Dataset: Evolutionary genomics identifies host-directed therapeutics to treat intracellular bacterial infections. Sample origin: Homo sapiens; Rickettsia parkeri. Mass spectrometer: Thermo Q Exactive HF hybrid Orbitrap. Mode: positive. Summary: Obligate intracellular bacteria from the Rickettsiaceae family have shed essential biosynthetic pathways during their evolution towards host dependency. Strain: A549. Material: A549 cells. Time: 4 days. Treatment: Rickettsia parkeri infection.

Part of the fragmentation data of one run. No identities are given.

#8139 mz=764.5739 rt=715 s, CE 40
- large (>20%): 102.1283
- small (<20%): 60.0817

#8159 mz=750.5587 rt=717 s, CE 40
- large (>20%): 88.1128

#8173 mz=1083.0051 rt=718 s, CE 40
- large (>20%): 88.1128
- small (<20%): 102.1283

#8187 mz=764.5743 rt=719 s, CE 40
- large (>20%): 102.1284
- small (<20%): 60.0817

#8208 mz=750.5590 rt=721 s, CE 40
- large (>20%): 88.1129

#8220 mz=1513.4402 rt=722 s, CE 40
- large (>20%): 147.1171 369.3521 370.3555
- small (<20%): 105.0705 107.0861 109.1017 119.0860 135.1171 161.1327 175.1485

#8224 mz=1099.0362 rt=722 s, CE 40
- large (>20%): 102.1284
- small (<20%): 85.1020

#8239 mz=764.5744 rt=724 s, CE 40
- large (>20%): 102.1284
- small (<20%): 60.0817

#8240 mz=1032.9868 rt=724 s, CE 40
- large (>20%): 88.1129
- small (<20%): 102.1284 775.6621

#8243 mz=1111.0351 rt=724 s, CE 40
- large (>20%): 88.1128
- small (<20%): 102.1283

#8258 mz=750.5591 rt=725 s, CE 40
- large (>20%): 88.1128

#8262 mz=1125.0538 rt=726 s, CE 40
- large (>20%): 102.1284
- small (<20%): 85.1021 88.1129

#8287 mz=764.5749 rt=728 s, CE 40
- large (>20%): 102.1284
- small (<20%): 60.0817

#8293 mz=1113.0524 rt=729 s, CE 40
- large (>20%): 88.1128
- small (<20%): 102.1284

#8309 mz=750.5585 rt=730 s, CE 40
- large (>20%): 88.1128

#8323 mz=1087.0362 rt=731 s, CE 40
- large (>20%): 88.1128
- small (<20%): 102.1283

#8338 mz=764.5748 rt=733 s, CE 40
- large (>20%): 102.1284
- small (<20%): 60.0817

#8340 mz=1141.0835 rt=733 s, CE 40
- large (>20%): 88.1129
- small (<20%): 102.1284

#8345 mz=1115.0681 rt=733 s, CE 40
- large (>20%): 88.1128
- small (<20%): 102.1283

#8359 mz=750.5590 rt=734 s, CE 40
- large (>20%): 88.1128

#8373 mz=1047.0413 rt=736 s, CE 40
- large (>20%): 88.1129
- small (<20%): 81.0707 95.0863 102.1284 633.5815 747.7162

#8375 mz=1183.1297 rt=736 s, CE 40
- large (>20%): 102.1284
- small (<20%): 85.1020

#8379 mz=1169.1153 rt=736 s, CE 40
- large (>20%): 88.1128
- small (<20%): 102.1283

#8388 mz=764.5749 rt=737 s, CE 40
- large (>20%): 102.1284
- small (<20%): 60.0817

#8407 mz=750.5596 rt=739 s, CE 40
- large (>20%): 88.1128

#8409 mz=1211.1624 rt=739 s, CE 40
- large (>20%): 102.1284
- small (<20%): 85.1020 88.1128 301.7885

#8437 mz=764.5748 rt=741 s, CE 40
- large (>20%): 102.1284
- small (<20%): 60.0817

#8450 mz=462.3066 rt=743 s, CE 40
- large (>20%): 88.1129
- small (<20%): 102.1286 301.7992 379.0902

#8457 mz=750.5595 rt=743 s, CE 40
- large (>20%): 88.1128

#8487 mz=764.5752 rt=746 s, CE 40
- large (>20%): 102.1284
- small (<20%): 60.0817

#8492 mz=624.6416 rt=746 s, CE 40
- large (>20%): 88.1129
- small (<20%): 59.0614 102.1284 282.2773 301.8022

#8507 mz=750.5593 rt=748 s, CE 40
- large (>20%): 88.1128

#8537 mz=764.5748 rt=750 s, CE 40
- large (>20%): 102.1283
- small (<20%): 60.0817

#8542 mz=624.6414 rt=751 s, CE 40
- large (>20%): 88.1128
- small (<20%): 59.0614 102.1285 282.2787 301.8017

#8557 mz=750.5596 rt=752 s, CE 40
- large (>20%): 88.1128

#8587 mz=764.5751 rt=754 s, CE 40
- large (>20%): 102.1283
- small (<20%): 60.0816

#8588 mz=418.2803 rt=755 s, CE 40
- large (>20%): 88.1128
- small (<20%): 58.7018 67.1055 75.2498 98.2187 102.1281 114.3615 141.3063 301.7981

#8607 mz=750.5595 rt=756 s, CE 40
- large (>20%): 88.1129

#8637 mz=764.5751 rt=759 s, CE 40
- large (>20%): 102.1283
- small (<20%): 60.0817

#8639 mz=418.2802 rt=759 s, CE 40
- large (>20%): 88.1128
- small (<20%): 58.8683 60.8677 77.4580 84.6747 94.9931 113.7312 157.5766 176.3504 301.7804

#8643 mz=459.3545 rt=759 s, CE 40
- large (>20%): 59.0613
- small (<20%): 88.1128 102.1286 161.9417 232.0943 301.7865 341.2441

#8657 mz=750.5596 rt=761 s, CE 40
- large (>20%): 88.1128

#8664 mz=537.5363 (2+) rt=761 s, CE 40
- large (>20%): 281.2951 282.2794 537.5372
- small (<20%): 95.1759 107.9580 281.3260 299.3061 301.7981 519.5266

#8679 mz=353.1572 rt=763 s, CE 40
- large (>20%): 353.1575
- small (<20%): 64.9782 114.1407 154.1238 171.1485 301.7875

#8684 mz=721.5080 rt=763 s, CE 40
- large (>20%): 59.0613
- small (<20%): 88.1132 301.7990 553.0994

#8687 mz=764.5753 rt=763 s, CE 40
- large (>20%): 102.1283
- small (<20%): 60.0817

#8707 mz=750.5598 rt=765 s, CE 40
- large (>20%): 88.1129
- small (<20%): 62.9827 128.9534

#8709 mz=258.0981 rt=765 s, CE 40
- large (>20%): 106.0658 258.0960
- small (<20%): 66.9791 72.0319 79.9557 92.8672 93.0581 186.0584 240.0856

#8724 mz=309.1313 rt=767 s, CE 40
- large (>20%): 309.1310
- small (<20%): 55.8568 59.0501 82.5138 85.2521 98.5120 106.5425 122.7500 189.2572 301.7838

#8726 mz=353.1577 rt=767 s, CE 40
- large (>20%): 353.1573
- small (<20%): 80.9488 90.9777 186.7968 301.7878

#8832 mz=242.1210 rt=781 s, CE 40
- large (>20%): 106.0657 242.1208
- small (<20%): 93.0579 168.0490 186.0590 196.0797 214.0897

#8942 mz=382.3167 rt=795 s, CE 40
- large (>20%): 62.0187 89.0004 155.9722 184.9256 230.7993 259.8718 301.8000 325.2852

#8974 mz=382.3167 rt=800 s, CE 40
- large (>20%): 74.3910 79.7186 179.0531 301.7915

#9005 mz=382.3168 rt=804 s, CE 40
- large (>20%): 68.9941 80.9491 301.7953 356.2249

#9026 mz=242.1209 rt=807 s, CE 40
- large (>20%): 106.0656 242.1208
- small (<20%): 68.0536 196.0792 214.0900

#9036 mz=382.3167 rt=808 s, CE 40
- large (>20%): 80.9484 103.0764 125.0436 301.7710 301.8054

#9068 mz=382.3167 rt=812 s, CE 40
- large (>20%): 124.9678 136.1783 301.7740 301.8085

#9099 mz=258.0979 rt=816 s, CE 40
- large (>20%): 106.0658 258.0967
- small (<20%): 93.0584 186.0589

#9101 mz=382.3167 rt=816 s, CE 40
- large (>20%): 54.9022 56.0399 61.9576 195.0142 301.7787 301.8122

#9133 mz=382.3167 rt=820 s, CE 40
- large (>20%): 64.7509 67.5546 92.2641 120.9340 139.4861 301.8011 306.5690 341.3407

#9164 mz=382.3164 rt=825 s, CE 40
- large (>20%): 52.6566 96.3840 174.0729 301.7727 382.3200

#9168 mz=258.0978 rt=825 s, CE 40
- large (>20%): 106.0658 258.0962
- small (<20%): 93.0583 186.0588 240.0874

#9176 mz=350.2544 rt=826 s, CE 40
- large (>20%): 105.0739 133.1050 171.1199 218.1587 350.2527
- small (<20%): 75.9794 107.0535 301.7799 314.9720

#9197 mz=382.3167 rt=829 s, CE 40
- large (>20%): 53.9586 70.9872 71.9249 90.9774 175.0785 180.8072 235.1377 301.8017

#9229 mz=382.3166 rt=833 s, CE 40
- large (>20%): 103.0762 126.0801 148.1515 170.0511 301.8058 336.8372 382.3206

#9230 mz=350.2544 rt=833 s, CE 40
- large (>20%): 105.0737 133.1050 171.1201 301.7784 350.2535
- small (<20%): 115.0942 118.9583 156.1207 218.1574 257.9024

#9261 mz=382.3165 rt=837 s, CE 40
- large (>20%): 53.9093 54.0161 152.8917 211.1189 301.7701 301.8073

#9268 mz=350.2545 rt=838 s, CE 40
- large (>20%): 105.0737 133.1050 135.0838 143.0891 171.1200 218.1577 301.8017 350.2543
- small (<20%): 171.1348 274.1045

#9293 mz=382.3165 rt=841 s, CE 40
- large (>20%): 59.0499 76.0008 103.0770 149.0139 301.7807 363.2915

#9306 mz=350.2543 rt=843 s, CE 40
- large (>20%): 105.0736 133.1048 171.1205 301.7998 350.2537
- small (<20%): 56.0504 135.0844 194.2211 218.1582

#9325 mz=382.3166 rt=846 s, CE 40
- large (>20%): 103.0762 117.9024 207.9486 257.7281 301.7927

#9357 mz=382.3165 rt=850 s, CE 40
- large (>20%): 90.8686 103.0763 108.1350 164.9281 301.7847

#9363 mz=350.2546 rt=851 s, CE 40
- large (>20%): 105.0737 109.0326 113.0607 133.1048 171.1198 218.1591 350.2526
- small (<20%): 107.0530 144.1616 156.1455

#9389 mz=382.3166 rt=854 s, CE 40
- large (>20%): 73.6385 80.8054 108.5805 164.5840 196.4369 198.5654 239.4795 301.7942

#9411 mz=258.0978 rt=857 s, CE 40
- large (>20%): 106.0658 258.0972
- small (<20%): 93.0582 169.0349 178.0551 186.0576

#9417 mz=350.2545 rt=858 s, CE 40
- large (>20%): 105.0736 107.0529 133.1050 171.1206 301.8084 350.2526
- small (<20%): 128.9266 167.9134

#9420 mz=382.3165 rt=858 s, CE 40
- large (>20%): 103.0761 134.8674 141.9396 204.1475 232.7531 279.1922 301.8052

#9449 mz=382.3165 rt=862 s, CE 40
- large (>20%): 103.0761 107.9661 192.1481 301.7833 345.9364

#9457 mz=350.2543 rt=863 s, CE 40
- large (>20%): 105.0736 133.1047 171.1200 301.8022 350.2542
- small (<20%): 107.0529 113.0604 114.0793

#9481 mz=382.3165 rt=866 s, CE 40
- large (>20%): 103.0762 138.9105 301.7209 301.7747 301.8113

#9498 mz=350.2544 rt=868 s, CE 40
- large (>20%): 105.0737 133.1049 143.0898 156.1209 171.1204 218.1586 301.7925 350.2557
- small (<20%): 135.0840 229.7949

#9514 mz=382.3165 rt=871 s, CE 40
- large (>20%): 103.0763 221.2103 266.5289 301.7912 355.4544

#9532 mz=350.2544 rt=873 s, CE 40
- large (>20%): 105.0737 133.1052 135.0836 143.0895 171.1205 218.1580 301.7973 350.2551

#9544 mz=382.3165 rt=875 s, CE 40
- large (>20%): 85.9603 88.1132 103.0760 301.7773 301.8098

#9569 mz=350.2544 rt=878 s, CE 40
- large (>20%): 105.0739 107.0537 133.1044 143.0892 171.1202 301.7937 350.2555
- small (<20%): 135.0849 218.1591 238.9923

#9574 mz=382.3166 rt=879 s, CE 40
- large (>20%): 87.0866 98.8594 103.0762 273.0924 301.7628 301.7994 382.3177

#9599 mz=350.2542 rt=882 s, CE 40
- large (>20%): 105.0734 133.1047 171.1203 218.1570 301.8044 350.2539
- small (<20%): 57.9274 105.9927 115.0945 135.0845

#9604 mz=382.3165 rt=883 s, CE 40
- large (>20%): 59.0501 103.0761 123.0076 203.9483 301.7886 382.3180

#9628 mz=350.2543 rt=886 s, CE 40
- large (>20%): 105.0736 107.0530 115.0940 133.1051 135.0839 171.1204 218.1577 301.7749 301.8116 350.2561

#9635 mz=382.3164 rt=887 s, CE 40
- large (>20%): 103.0763 254.8221 335.0556 382.3138

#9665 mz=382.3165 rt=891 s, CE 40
- large (>20%): 57.2833 103.0760 170.5308 230.4479 294.7650 301.7982

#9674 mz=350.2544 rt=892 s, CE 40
- large (>20%): 105.0737 133.1046 135.0837 171.1199 218.1578 301.7943 350.2532
- small (<20%): 85.9166 113.0601 115.0954

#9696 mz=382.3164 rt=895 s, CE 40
- large (>20%): 68.0826 85.9074 103.0761 128.0917 131.8770 220.1847 382.3154

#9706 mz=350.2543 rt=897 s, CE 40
- large (>20%): 105.0736 133.1046 171.1203 218.1576 350.2574
- small (<20%): 156.1218 319.0249

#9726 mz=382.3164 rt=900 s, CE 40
- large (>20%): 103.0758 108.8546 262.0014 301.7858
